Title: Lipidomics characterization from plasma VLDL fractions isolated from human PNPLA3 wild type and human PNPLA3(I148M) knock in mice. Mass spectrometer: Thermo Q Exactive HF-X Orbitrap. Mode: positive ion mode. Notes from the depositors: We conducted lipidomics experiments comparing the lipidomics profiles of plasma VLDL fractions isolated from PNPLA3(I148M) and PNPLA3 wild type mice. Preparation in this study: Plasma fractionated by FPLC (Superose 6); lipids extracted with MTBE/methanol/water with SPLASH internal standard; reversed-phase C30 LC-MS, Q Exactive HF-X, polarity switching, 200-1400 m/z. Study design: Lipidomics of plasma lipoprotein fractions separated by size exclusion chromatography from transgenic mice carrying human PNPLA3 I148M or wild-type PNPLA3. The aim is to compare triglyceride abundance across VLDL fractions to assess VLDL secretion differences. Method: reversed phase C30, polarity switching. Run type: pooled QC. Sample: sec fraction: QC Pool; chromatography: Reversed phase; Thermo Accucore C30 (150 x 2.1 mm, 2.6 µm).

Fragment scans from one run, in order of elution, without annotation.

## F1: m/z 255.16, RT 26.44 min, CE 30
strong (>30%): 225.10 224.17 224.15 193.24 179.27 131.81 107.29 99.69 96.08 83.15 81.28 74.44 71.60 69.16 68.80 68.73 66.01 63.39 61.05 56.65 55.38 53.75 53.29

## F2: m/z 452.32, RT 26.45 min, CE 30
strong (>30%): 305.81 301.49 224.50 218.62 203.93 134.26 108.77 108.35 78.02 73.77 65.66 63.15

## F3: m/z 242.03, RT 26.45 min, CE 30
strong (>30%): 225.30 225.29 142.48 139.39 138.71

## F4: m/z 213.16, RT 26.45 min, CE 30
strong (>30%): 3511.89 1035.76 804.29 626.17 471.19 327.83 327.24 287.08

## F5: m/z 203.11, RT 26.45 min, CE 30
strong (>30%): 159.62 128.70 115.98 102.10 102.00 84.70 81.74 77.14 77.13 70.86 70.81 65.37 65.35 65.30 65.29 64.88 62.73 62.70 50.73

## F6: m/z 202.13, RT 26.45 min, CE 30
strong (>30%): 174.26 160.43 140.76 139.29 118.66 112.62 82.90 65.27 63.40 51.62

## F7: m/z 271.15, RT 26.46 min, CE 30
strong (>30%): 223.82 185.50 153.15 139.14 129.69 124.18 111.46 110.85 102.00 89.24 72.57 66.07 63.42 61.07 58.74 53.90 53.66 52.42 51.22

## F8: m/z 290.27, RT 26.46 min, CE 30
strong (>30%): 243.42 230.01 225.10 223.46 143.69 121.17 115.74 110.07 94.26 92.87 87.41 78.14 71.80 71.63 68.86 66.13 63.60 60.60 57.35 56.41

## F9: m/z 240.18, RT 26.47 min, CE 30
strong (>30%): 225.10 224.51 148.20 132.81 129.38 118.86 84.09 80.54 71.73 71.69 71.67 68.88 68.53 66.14 63.62 63.51 63.50 61.04 52.36 50.23

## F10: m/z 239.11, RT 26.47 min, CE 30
strong (>30%): 225.10 224.54 169.35 161.84 158.69 128.27 122.91 97.65 89.42 71.66 70.49 68.73 67.49 66.06 65.89 63.97 58.59 52.36 52.32

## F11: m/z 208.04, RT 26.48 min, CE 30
strong (>30%): 181.11 127.57 99.58 69.80 68.89 66.12 63.51 58.63

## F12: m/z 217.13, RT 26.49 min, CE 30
strong (>30%): 195.58 112.83 96.80 89.15 86.24 80.22 77.59 66.50 59.82 57.52
